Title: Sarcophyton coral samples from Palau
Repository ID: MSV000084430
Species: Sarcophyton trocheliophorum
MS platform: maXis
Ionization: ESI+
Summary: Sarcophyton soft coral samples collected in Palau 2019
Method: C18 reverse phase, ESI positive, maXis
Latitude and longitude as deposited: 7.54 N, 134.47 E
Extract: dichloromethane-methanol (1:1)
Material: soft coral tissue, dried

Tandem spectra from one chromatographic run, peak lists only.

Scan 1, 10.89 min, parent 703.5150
286.1340	1
322.1559	1
462.2810	1
479.2569	4
480.2602	1
591.3867	17
592.3925	5
593.3904	1
700.5725	1
701.5522	1
703.5146	100

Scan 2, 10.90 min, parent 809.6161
527.3511	2
528.3554	1
807.6155	1
809.6158	100

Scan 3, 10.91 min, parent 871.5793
104.0771	16
132.0757	11
533.2532	32
534.2529	11
591.2646	17
592.2687	34
593.2756	64
594.2803	25
867.6375	17
868.6508	9
869.5726	22
869.6484	15
869.7319	9
871.5793	100

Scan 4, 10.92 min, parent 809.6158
527.3577	1
555.2285	1
583.2531	1
806.6069	2
807.6084	2
809.6164	100

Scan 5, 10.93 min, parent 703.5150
149.1091	1
416.2543	1
444.3121	1
479.2594	3
480.2688	2
495.2612	1
535.3250	1
591.3882	10
592.3911	6
593.4073	1
647.4582	1
700.5500	2
701.5422	6
703.5145	100

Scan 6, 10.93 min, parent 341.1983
131.0626	4
133.0748	7
157.0738	5
265.0925	5
279.1461	5
339.1847	15
341.1987	100

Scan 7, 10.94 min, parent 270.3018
69.0331	3
83.0515	2
111.0911	2
158.1669	2
184.1827	3
186.2013	50
187.2002	2
226.2369	12
227.2380	2
268.2468	5
270.3018	100

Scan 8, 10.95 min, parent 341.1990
144.0677	7
148.0323	6
149.0712	5
155.9632	5
205.0324	5
339.1870	19
341.2001	100

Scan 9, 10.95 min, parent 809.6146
210.1673	1
275.0787	1
307.0690	2
555.2193	3
583.2500	4
584.2640	2
686.4624	1
753.5839	1
805.5698	2
806.6177	3
806.7100	2
807.5742	2
807.6258	6
809.6149	100

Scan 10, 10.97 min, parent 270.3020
145.0757	3
183.0449	2
184.1835	4
186.2007	39
187.2177	2
226.2356	14
227.2397	6
230.1227	4
232.1089	2
254.2307	5
268.2502	5
270.3014	100

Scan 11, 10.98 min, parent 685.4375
682.6039	1
685.4370	100

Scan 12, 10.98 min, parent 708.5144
439.1978	16
495.2616	87
496.2649	26
497.2703	4
551.3260	97
552.3313	35
553.3331	5
607.3906	100
608.3950	41
609.3981	12
663.4548	76
664.4576	36
665.4614	10
705.5179	5
